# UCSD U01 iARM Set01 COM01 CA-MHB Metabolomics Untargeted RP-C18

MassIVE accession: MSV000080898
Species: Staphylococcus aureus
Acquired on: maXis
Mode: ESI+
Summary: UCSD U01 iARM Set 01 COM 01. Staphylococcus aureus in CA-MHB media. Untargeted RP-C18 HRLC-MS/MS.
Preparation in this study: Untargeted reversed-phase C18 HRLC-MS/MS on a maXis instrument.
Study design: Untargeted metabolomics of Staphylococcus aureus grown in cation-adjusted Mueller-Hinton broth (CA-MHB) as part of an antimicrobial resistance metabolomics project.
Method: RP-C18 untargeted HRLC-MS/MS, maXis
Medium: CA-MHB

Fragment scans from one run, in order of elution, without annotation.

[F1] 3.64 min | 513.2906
472.2959 16% / 455.2690 36% / 427.2737 18% /
342.1852 41% / 245.1195 100% / 217.1381 31% /
195.1174 17% / 171.1542 35% / 120.0862 30% /
70.0721 22%

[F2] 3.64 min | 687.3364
534.2229 22% / 440.2534 17% / 309.1482 8% /
288.1237 9% / 230.1626 13% / 229.1591 100% /
217.0863 21% / 212.1078 21% / 167.0867 9% /
70.0722 9%

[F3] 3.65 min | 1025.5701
1025.5718 63% / 829.4393 13% / 828.4368 48% /
827.4340 100% / 782.4686 20% / 781.4644 43% /
653.4061 9% / 584.3304 12% / 583.3274 33% /
455.2687 11%

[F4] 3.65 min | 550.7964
365.2227 25% / 337.2272 31% / 235.1490 20% /
230.1180 100% / 217.1376 19% / 213.0919 18% /
183.1538 20% / 155.0867 25% / 136.0811 29% /
70.0721 19%

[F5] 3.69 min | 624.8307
623.0345 18% / 622.0316 100% / 558.0195 4% /
540.0087 11% / 477.9922 4%

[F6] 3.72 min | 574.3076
495.2282 15% / 251.1556 13% / 229.1603 15% /
215.1058 24% / 211.1494 13% / 187.1126 100% /
120.0856 12% / 116.0753 49% / 110.0756 28% /
86.1031 12%

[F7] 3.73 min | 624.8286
623.0345 17% / 622.0317 100% / 558.0184 4% /
540.0090 10% / 477.9929 4%

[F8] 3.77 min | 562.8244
472.2951 50% / 455.2682 100% / 344.1855 86% /
342.1846 88% / 245.1310 59% / 227.1066 78% /
217.1377 41% / 199.1120 67% / 171.1539 98% /
120.0862 44%

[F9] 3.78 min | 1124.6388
1124.6388 85% / 928.5073 15% / 927.5047 48% /
926.5017 100% / 782.4673 23% / 781.4638 53% /
584.3286 13% / 583.3270 39% / 472.2427 11% /
455.2676 11%

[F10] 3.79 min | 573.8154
475.2503 54% / 474.7481 100% / 426.7228 17% /
426.2206 35% / 199.1493 24% / 187.1133 21% /
171.1542 47% / 116.0756 23% / 72.0875 17% /
70.0722 30%

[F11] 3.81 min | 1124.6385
1124.6383 81% / 928.5068 15% / 927.5043 48% /
926.5023 100% / 782.4672 23% / 781.4645 50% /
584.3294 14% / 583.3261 39% / 472.2428 11% /
455.2681 13%

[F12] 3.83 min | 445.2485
383.2339 25% / 286.1787 21% / 245.1340 27% /
235.1463 16% / 229.1586 59% / 217.1376 44% /
155.0861 35% / 136.0803 100% / 129.1065 15% /
70.0703 18%

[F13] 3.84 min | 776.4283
707.4108 19% / 583.3264 27% / 342.1828 13% /
331.1667 17% / 296.1994 18% / 246.1210 14% /
245.1181 100% / 244.1328 12% / 230.1177 26% /
70.0725 11%

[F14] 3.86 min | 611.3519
583.3262 19% / 455.2671 19% / 395.2678 14% /
342.1849 25% / 296.2008 28% / 245.1175 100% /
197.1332 35% / 169.1382 24% / 86.1022 13% /
70.0713 12%

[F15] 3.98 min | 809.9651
638.3609 7% / 361.2023 19% / 360.1956 100% /
326.2109 20% / 263.1424 23% / 245.1331 9% /
230.1188 8% / 229.1589 22% / 215.1431 9% /
70.0736 10%

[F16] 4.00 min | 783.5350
623.4495 24% / 525.3801 22% / 524.3851 48% /
510.3664 33% / 412.3033 27% / 411.2990 81% /
340.2609 26% / 298.2156 100% / 227.1797 32% /
185.1339 25%

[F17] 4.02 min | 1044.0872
829.4427 8% / 828.4369 15% / 827.4352 37% /
584.3288 10% / 583.3269 32% / 455.2658 12% /
355.1643 11% / 342.1854 9% / 246.1218 16% /
245.1175 100%

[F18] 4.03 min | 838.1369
827.4435 20% / 653.3641 13% / 583.3218 38% /
472.2935 14% / 455.2635 15% / 453.2467 21% /
342.1876 18% / 340.1655 12% / 246.1242 12% /
245.1170 100%

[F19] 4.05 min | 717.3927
584.3320 23% / 583.3250 40% / 508.2776 30% /
409.2106 53% / 381.2170 28% / 342.1848 22% /
310.1432 25% / 246.1192 15% / 245.1181 100% /
169.1385 23%

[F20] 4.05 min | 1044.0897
1032.6156 12% / 828.4365 22% / 827.4369 43% /
584.3268 11% / 583.3242 28% / 455.2666 13% /
373.1769 12% / 342.1850 11% / 246.1216 14% /
245.1181 100%

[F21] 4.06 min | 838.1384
827.4403 14% / 653.3660 16% / 638.3548 10% /
584.3308 12% / 583.3254 30% / 453.2496 12% /
342.1846 11% / 246.1215 14% / 245.1163 100% /
229.1582 13%

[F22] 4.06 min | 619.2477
558.0197 34% / 541.0096 9% / 540.0080 100% /
477.9926 37% / 475.9969 21% / 455.9894 17% /
415.9759 14% / 413.9777 12% / 393.9726 17% /
331.9581 8%

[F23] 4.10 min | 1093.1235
927.5007 20% / 926.5029 36% / 638.3526 7% /
584.3281 10% / 583.3278 22% / 472.2479 11% /
345.1877 18% / 344.1861 100% / 227.1075 22% /
199.1122 8%

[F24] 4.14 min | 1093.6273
928.5009 9% / 927.5092 28% / 926.5001 43% /
584.3333 9% / 583.3273 37% / 472.2412 10% /
345.1851 20% / 344.1843 100% / 308.2004 8% /
227.1036 15%

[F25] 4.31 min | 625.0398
623.0341 18% / 622.0311 100% / 558.0196 3% /
540.0078 11% / 477.9917 4%

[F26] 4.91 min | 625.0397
623.0344 18% / 622.0312 100% / 558.0186 4% /
540.0079 11% / 477.9917 4%

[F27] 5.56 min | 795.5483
795.5470 100% / 795.3992 2%

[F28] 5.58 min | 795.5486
795.5470 100% / 795.3824 2% / 795.3505 1%

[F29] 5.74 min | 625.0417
623.0336 18% / 622.0307 100% / 558.0184 4% /
540.0079 11% / 477.9915 4%

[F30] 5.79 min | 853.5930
853.5850 100% / 853.4830 2%

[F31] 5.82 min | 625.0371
623.0341 19% / 622.0309 100% / 558.0184 4% /
540.0076 10% / 477.9908 4%

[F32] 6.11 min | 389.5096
300.0651 11% / 299.0658 41% / 281.0538 10% /
227.0393 10% / 226.0472 12% / 225.0472 100% /
224.0694 9% / 223.0677 53% / 207.0333 10% /
149.0478 8%

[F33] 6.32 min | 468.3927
369.3577 26% / 368.3546 100% / 328.3257 19% /
312.3012 17% / 311.2988 57% / 283.1766 13% /
133.0910 24% / 123.1201 9% / 102.0974 11% /
89.0660 19%

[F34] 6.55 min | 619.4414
619.4412 49% / 558.0182 35% / 540.0073 100% /
477.9906 40% / 475.9968 21% / 455.9892 20% /
415.9734 15% / 413.9797 12% / 393.9732 18% /
331.9565 10%

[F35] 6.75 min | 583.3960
583.3961 100% / 558.0192 9% / 369.3559 3% /
368.3539 12% / 311.2989 6% / 123.1215 5% /
117.0966 5% / 102.0979 4%

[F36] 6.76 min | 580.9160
369.3587 35% / 368.3566 100% / 233.1803 40% /
123.1212 23% / 117.0941 36%

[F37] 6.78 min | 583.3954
583.3973 100% / 558.0148 8% / 368.3550 17%

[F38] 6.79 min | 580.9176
369.3618 25% / 368.3555 100% / 311.2988 32% /
123.1220 22%

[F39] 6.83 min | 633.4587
633.4557 100% / 223.0686 2%

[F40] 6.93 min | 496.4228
494.5675 19% / 283.1787 100% / 177.1170 47% /
134.0949 14% / 133.0908 59% / 90.0699 13% /
89.0657 90%

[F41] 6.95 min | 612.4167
612.4162 100% / 609.4078 2% / 609.3444 2% /
447.3014 2% / 355.0677 2%

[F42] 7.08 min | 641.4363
641.4380 100% / 389.2480 2% / 186.1296 2% /
175.1391 2% / 117.0964 5%

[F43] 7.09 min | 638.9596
331.2200 69% / 233.1793 62% / 175.1377 69% /
117.0970 100% / 115.0771 50% / 81.0362 51%

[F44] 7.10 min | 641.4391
641.4382 100% / 175.1389 3% / 117.0955 2%

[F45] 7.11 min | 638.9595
175.1380 100% / 117.0962 88%

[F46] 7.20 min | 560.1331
560.1335 100% / 359.0718 9% / 358.0692 12% /
357.0701 19% / 301.0607 14% / 300.0658 8% /
287.0125 8% / 226.0646 10% / 225.0629 11% /
224.0669 9%

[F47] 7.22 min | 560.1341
560.1321 100% / 358.0649 24% / 357.0692 29% /
356.0772 12% / 301.0606 18% / 287.0085 12% /
285.0149 16% / 227.0485 16% / 225.0686 15% /
223.0677 16%

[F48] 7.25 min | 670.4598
670.4587 100% / 667.7999 2% / 667.4557 2% /
505.3308 1% / 313.2008 1% / 255.1587 2% /
233.1800 3% / 175.1381 4% / 117.0945 3% /
99.0876 1%

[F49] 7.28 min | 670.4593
670.4584 100% / 667.7940 2% / 667.4562 1% /
389.2517 1% / 313.2023 1% / 233.1806 1% /
175.1373 4% / 132.1094 1% / 117.0968 3%

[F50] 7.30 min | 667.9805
608.4037 42% / 552.3375 35% / 496.2720 36% /
495.2844 27% / 313.1996 29% / 291.2181 32% /
233.1779 50% / 186.1280 52% / 175.1347 100% /
117.0965 84%

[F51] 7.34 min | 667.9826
664.4773 64% / 622.0276 74% / 496.2688 89% /
355.0786 70% / 117.0964 97% / 115.0804 100%

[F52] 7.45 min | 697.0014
429.2856 31% / 313.1998 29% / 291.2221 29% /
255.1569 26% / 233.1782 75% / 186.1291 97% /
175.1384 81% / 117.0964 100% / 115.0821 41% /
81.0374 32%

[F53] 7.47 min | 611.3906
611.3885 100% / 609.3426 12% / 588.3864 6% /
355.0754 6% / 87.0504 15%

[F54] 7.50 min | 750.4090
713.3860 3% / 712.3802 17% / 711.3811 52% /
710.3836 42% / 709.3809 100%

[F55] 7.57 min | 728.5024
728.5001 100% / 686.4503 3% / 685.4410 9% /
291.2158 2% / 233.1768 2% / 175.1392 3% /
117.0953 5% / 99.0875 2%

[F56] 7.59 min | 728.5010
728.4998 100% / 686.4415 2% / 685.4336 5% /
487.3269 1% / 447.2849 1% / 255.1620 1% /
233.1761 3% / 186.1295 2% / 175.1376 4% /
117.0957 8%

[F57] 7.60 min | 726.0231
686.4389 27% / 685.4358 34% / 505.3400 16% /
429.2830 15% / 313.2038 18% / 233.1815 23% /
186.1297 30% / 175.1378 100% / 117.0968 67% /
87.0484 16%

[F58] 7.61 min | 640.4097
640.4125 100% / 637.1504 5% / 617.4059 10% /
283.2657 4% / 203.1290 6% / 87.0507 11%

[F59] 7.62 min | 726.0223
686.4504 15% / 685.4305 33% / 487.3277 18% /
291.2194 28% / 233.1752 41% / 215.1529 15% /
186.1257 20% / 175.1384 80% / 117.0960 100% /
115.0797 24%

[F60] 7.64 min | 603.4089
603.4117 100% / 157.1234 3%
